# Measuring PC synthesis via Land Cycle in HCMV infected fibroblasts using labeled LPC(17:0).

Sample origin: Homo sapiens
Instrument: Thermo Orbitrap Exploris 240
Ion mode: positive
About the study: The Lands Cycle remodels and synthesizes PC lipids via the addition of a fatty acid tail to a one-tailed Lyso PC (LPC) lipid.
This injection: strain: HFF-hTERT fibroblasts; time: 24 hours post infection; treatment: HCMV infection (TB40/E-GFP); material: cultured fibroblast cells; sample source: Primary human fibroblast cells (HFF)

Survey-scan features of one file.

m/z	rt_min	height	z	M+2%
653.5711	8.42	1.8e5	-	-
713.6808	8.42	8.8e4	-	-
596.5973	8.42	8.1e4	-	-
788.5478	8.42	7.6e4	-	-
806.6065	8.43	1.8e5	1	-
637.6240	8.43	9.9e4	-	-
624.5562	8.44	8.9e5	1	9
629.5115	8.44	5.0e5	1	-
830.7075	8.44	1.1e5	-	-
913.8172	8.44	9.2e4	-	-
630.5918	8.44	8.8e4	-	-
800.6165	8.45	8.5e5	-	-
712.6453	8.45	8.4e5	1	52
708.6502	8.45	4.9e5	1	19
780.6712	8.45	3.7e5	1	-
657.6222	8.45	3.0e5	-	-
596.5273	8.45	2.9e5	1	-
675.6657	8.45	2.7e5	1	-
822.5996	8.45	2.7e5	1	-
899.8024	8.45	2.3e5	1	-
589.5190	8.45	2.2e5	1	-
556.5344	8.45	2.2e5	-	-
635.5028	8.45	2.0e5	1	-
630.5472	8.45	1.8e5	1	-
1187.9980	8.45	1.6e5	1	-
861.6806	8.45	1.4e5	1	-
299.2580	8.45	1.4e5	-	-
318.3051	8.45	1.2e5	-	-
888.6476	8.45	1.1e5	1	-
844.5792	8.45	1.1e5	-	-
663.4952	8.45	1.0e5	-	-
569.3668	8.45	9.1e4	-	-
814.5595	8.45	9.1e4	-	-
718.5361	8.45	8.5e4	-	-
618.6179	8.45	7.3e4	-	-
409.1622	8.45	7.2e4	-	-
868.6039	8.45	6.8e4	-	-
481.4250	8.46	4.6e5	1	-
569.5139	8.46	3.0e5	1	-
327.2894	8.46	2.5e5	-	-
659.4833	8.46	1.8e5	-	-
607.4700	8.47	2.8e5	1	-
1160.0038	8.47	2.3e5	1	-
653.5879	8.47	1.1e5	-	-
792.5650	8.47	7.9e4	-	-
699.4937	8.47	7.5e4	-	-
656.6184	8.48	6.2e5	-	-
721.7185	8.48	4.1e5	-	-
628.5870	8.48	4.0e5	1	-
811.6663	8.48	3.3e5	-	-
660.4878	8.48	1.5e5	-	-
669.5784	8.48	1.4e5	-	-
747.7154	8.48	1.2e5	1	-
646.5943	8.48	7.1e4	-	-
648.5560	8.49	2.9e5	1	-
791.6906	8.49	2.1e5	-	-
732.6498	8.49	1.6e5	-	-
653.5118	8.49	1.5e5	1	-
976.7657	8.49	1.4e5	1	-
806.6881	8.49	1.1e5	-	-
572.4886	8.49	9.7e4	-	-
925.8179	8.49	9.4e4	-	-
707.7025	8.49	8.0e4	-	-
846.6795	8.50	8.2e5	1	15
551.5509	8.50	6.5e5	1	-
652.6716	8.50	3.4e5	1	-
638.6560	8.50	1.4e5	-	-
733.6536	8.50	1.2e5	-	-
579.5343	8.50	9.2e4	-	-
722.7214	8.51	1.8e5	1	-
763.7291	8.52	5.3e5	1	15
823.6648	8.52	4.7e5	1	-
684.5902	8.52	2.8e5	1	-
380.3524	8.52	1.4e5	-	-
838.6850	8.54	4.0e5	-	-
782.6060	8.54	3.9e5	1	-
800.6520	8.54	2.9e5	-	-
756.6352	8.54	1.6e5	1	-
848.6528	8.54	1.6e5	-	-
648.6294	8.54	1.4e5	-	-
749.7138	8.54	1.2e5	-	-
864.6450	8.54	1.2e5	1	-
804.5889	8.55	1.6e5	1	-
578.5866	8.55	9.0e4	-	-
580.5380	8.55	7.1e4	-	-
850.6881	8.56	1.1e5	-	-
745.6893	8.56	8.3e4	-	-
339.2894	8.57	7.6e5	1	-
622.5430	8.57	7.5e5	1	-
654.6032	8.57	6.2e5	1	-
582.5503	8.57	4.0e5	1	-
854.6635	8.57	3.4e5	1	-
633.4856	8.57	3.2e5	1	-
754.6725	8.57	3.0e5	1	-
656.5626	8.57	2.3e5	1	-
668.6188	8.57	2.0e5	1	-
1164.8344	8.57	1.7e5	1	-
697.7176	8.57	1.7e5	-	-
739.6612	8.57	1.5e5	-	-
782.7035	8.57	1.1e5	-	-
